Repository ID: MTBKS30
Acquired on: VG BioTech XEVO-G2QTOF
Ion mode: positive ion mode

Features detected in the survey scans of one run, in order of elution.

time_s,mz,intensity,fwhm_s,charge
158,111.043,1.4e2,11,-
159,354.092,1.4e2,11,-
159,199.989,1.3e2,19,-
160,1416.373,4.1e2,6,-
160,712.208,4.1e2,10,-
160,1090.268,3.4e2,11,-
160,323.053,2.9e2,5,-
160,734.134,1.7e2,19,-
160,154.991,1.6e2,29,-
160,805.162,1.5e2,14,-
161,167.069,2.9e2,9,-
162,706.187,2.2e2,9,-
162,139.073,1.3e2,18,-
165,735.150,5.0e2,17,-
165,519.140,4.7e2,7,-
165,1415.356,3.7e2,7,-
165,1091.245,3.1e2,5,-
165,718.138,2.5e2,6,-
165,1471.319,1.9e2,12,-
165,676.157,1.8e2,11,-
165,139.042,1.7e2,15,-
165,198.150,1.7e2,7,-
165,158.118,1.5e2,10,-
165,169.086,1.3e2,20,-
166,1089.754,3.6e2,7,1
166,175.061,3.1e2,12,-
166,157.046,2.4e2,11,-
166,382.061,2.4e2,7,-
166,320.171,1.9e2,9,-
166,801.117,1.9e2,10,-
166,912.198,1.6e2,8,-
167,213.076,5.1e2,4,-
167,181.047,4.2e2,5,-
167,734.650,2.8e2,17,-
167,533.129,2.5e2,12,-
167,157.050,2.4e2,9,-
167,469.122,2.0e2,12,-
167,749.157,1.4e2,16,-
167,153.093,1.2e2,22,-
168,337.091,4.0e2,6,-
168,745.139,2.7e2,10,-
168,469.112,2.0e2,22,-
168,406.199,1.7e2,7,-
168,381.054,1.5e2,10,-
170,726.223,3.5e2,11,-
170,513.106,3.2e2,10,-
170,1089.254,2.8e2,13,-
170,371.090,2.3e2,9,-
170,394.589,2.0e2,18,-
170,725.214,1.6e2,9,-
172,689.174,3.7e2,16,-
172,313.070,3.5e2,17,-
172,179.037,2.8e2,20,-
172,1413.374,2.0e2,17,1
172,381.562,1.7e2,14,-
173,1415.393,4.5e2,9,-
173,163.075,4.4e2,8,-
173,689.161,4.1e2,10,-
173,499.121,3.7e2,8,-
173,535.144,2.1e2,13,-
173,402.073,1.6e2,12,-
175,189.092,4.2e2,10,-
175,188.067,1.8e2,7,-
176,693.214,3.9e2,9,-
176,514.194,3.6e2,9,-
176,125.059,2.3e2,20,-
176,139.039,2.2e2,15,-
177,822.307,3.7e2,8,-
177,165.092,3.3e2,7,-
177,193.069,3.2e2,12,-
177,313.077,3.2e2,14,-
177,223.128,2.0e2,11,-
180,110.021,4.1e2,7,-
180,613.182,3.3e2,12,-
180,518.128,2.8e2,5,-
180,182.988,2.3e2,7,-
180,721.154,1.7e2,12,-
180,127.074,1.7e2,13,-
180,531.158,1.7e2,9,-
180,111.018,1.2e2,7,-
180,147.045,4.1e2,4,-
180,130.159,3.3e2,5,-
180,501.136,1.6e2,10,-
180,596.166,1.5e2,8,-
181,417.158,2.2e2,9,-
183,301.036,2.7e2,9,-
183,144.083,1.9e2,4,-
183,149.061,1.8e2,17,-
183,1091.263,1.7e2,15,-
183,157.047,1.3e2,4,-
184,135.044,4.8e2,7,-
184,551.126,2.7e2,12,-
185,517.138,5.3e2,11,-
185,1063.291,3.7e2,9,-
185,561.109,3.7e2,8,-
185,1118.233,2.7e2,6,-
187,528.205,5.1e2,9,-
187,706.177,3.8e2,8,-
187,763.097,3.6e2,7,-
187,498.191,2.9e2,6,-
